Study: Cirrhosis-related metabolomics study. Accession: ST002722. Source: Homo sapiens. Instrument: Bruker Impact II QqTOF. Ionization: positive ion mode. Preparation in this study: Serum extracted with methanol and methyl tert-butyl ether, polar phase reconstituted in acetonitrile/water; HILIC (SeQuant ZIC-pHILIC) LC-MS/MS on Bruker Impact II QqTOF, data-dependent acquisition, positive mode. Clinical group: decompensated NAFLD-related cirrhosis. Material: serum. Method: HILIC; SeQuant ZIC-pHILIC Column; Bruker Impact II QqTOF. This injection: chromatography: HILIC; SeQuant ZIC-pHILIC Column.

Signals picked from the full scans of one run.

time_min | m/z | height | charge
4.50 | 982.647 | 2.3e3 | -
4.50 | 815.377 | 1.6e3 | -
4.50 | 774.752 | 1.5e3 | -
4.50 | 783.561 | 1.5e3 | -
4.50 | 684.987 | 1.1e3 | -
4.50 | 772.305 | 1.0e3 | -
4.50 | 725.310 | 1.0e3 | -
4.50 | 603.389 | 9.6e2 | -
4.50 | 711.508 | 8.2e2 | 2
4.50 | 830.580 | 6.0e2 | -
4.54 | 522.363 | 1.7e3 | -
4.54 | 313.160 | 1.6e3 | -
4.54 | 760.335 | 1.4e3 | -
4.54 | 524.376 | 1.3e3 | -
4.54 | 774.553 | 1.3e3 | -
4.59 | 516.307 | 2.4e3 | -
4.59 | 599.259 | 1.2e3 | -
4.59 | 668.253 | 1.2e3 | -
4.59 | 228.200 | 1.0e3 | -
4.59 | 267.150 | 9.7e2 | -
4.59 | 726.182 | 8.2e2 | -
4.59 | 743.523 | 7.7e2 | -
4.59 | 838.397 | 7.2e2 | -
4.59 | 432.246 | 6.3e2 | -
4.65 | 517.336 | 1.8e3 | 1
4.65 | 171.106 | 1.7e3 | -
4.65 | 812.362 | 6.6e2 | -
4.70 | 642.163 | 1.7e3 | -
4.70 | 130.069 | 1.4e3 | -
4.70 | 122.100 | 1.3e3 | -
4.70 | 670.423 | 9.5e2 | -
4.70 | 482.355 | 9.4e2 | -
4.74 | 176.075 | 2.2e3 | -
4.74 | 520.347 | 1.9e3 | -
4.74 | 478.203 | 1.2e3 | -
4.74 | 586.277 | 8.3e2 | -
4.74 | 760.302 | 7.4e2 | -
4.74 | 789.761 | 6.2e2 | -
4.79 | 643.167 | 1.7e3 | -
4.79 | 644.168 | 1.5e3 | -
